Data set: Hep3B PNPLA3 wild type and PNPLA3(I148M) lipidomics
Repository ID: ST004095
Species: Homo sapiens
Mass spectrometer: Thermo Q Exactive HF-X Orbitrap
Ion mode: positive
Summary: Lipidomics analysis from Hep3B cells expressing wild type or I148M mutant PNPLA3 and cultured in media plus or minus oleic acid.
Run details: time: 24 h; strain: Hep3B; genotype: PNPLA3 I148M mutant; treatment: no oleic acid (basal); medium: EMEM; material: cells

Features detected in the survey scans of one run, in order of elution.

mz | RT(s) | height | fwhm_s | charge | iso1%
547.4717 | 517 | 6.0e5 | 8 | 1 | 39
429.3725 | 518 | 2.3e6 | 8 | - | -
430.3794 | 518 | 1.7e6 | 8 | 1 | 29
448.3907 | 518 | 1.0e6 | 8 | 1 | 32
710.4751 | 518 | 2.7e6 | 7 | 1 | 41
679.5747 | 518 | 1.4e6 | 23 | - | -
658.5959 | 522 | 2.5e6 | 26 | 1 | 31
828.5537 | 522 | 2.3e6 | 12 | 1 | 55
680.5777 | 522 | 7.0e5 | 22 | - | -
640.5855 | 522 | 6.0e5 | 27 | - | -
778.5690 | 524 | 9.4e5 | 8 | 1 | 39
812.5432 | 526 | 4.9e6 | 7 | 1 | 48
566.4540 | 526 | 3.2e6 | 18 | 1 | 34
313.2734 | 526 | 2.3e6 | 8 | 1 | 17
795.5161 | 526 | 1.4e6 | 5 | 1 | 38
817.4979 | 526 | 7.9e5 | 8 | 1 | 55
1169.7152 | 527 | 9.4e5 | 5 | 1 | 64
674.6192 | 527 | 8.8e5 | 24 | - | -
498.4513 | 527 | 8.4e5 | 8 | 1 | 33
520.4333 | 527 | 8.2e5 | 9 | 1 | 29
657.5925 | 528 | 5.5e6 | 26 | - | -
595.4720 | 528 | 1.1e6 | 7 | 1 | 40
1022.6624 | 528 | 7.6e5 | 7 | 1 | 53
758.4721 | 529 | 1.3e6 | 7 | 1 | 44
874.5434 | 530 | 3.2e6 | 5 | 1 | 49
597.4874 | 530 | 2.8e6 | 5 | 1 | 42
639.5821 | 530 | 1.3e6 | 26 | - | -
857.5170 | 530 | 1.3e6 | 5 | 1 | 44
822.5676 | 530 | 7.6e5 | 9 | - | -
854.5691 | 533 | 2.7e6 | 11 | 1 | 50
637.6239 | 533 | 1.3e6 | 25 | 1 | 46
285.2422 | 533 | 6.2e5 | 13 | - | -
844.5167 | 534 | 1.8e6 | 10 | - | -
841.5678 | 534 | 9.1e5 | 12 | - | -
738.5307 | 534 | 9.1e5 | 9 | 1 | 44
721.5008 | 535 | 6.0e5 | 11 | 1 | 29
821.5321 | 536 | 6.9e6 | 10 | 1 | 46
712.5272 | 536 | 7.0e5 | 11 | 1 | 33
573.4876 | 536 | 6.4e5 | 6 | 1 | 39
865.4957 | 536 | 6.0e5 | 12 | 1 | 54
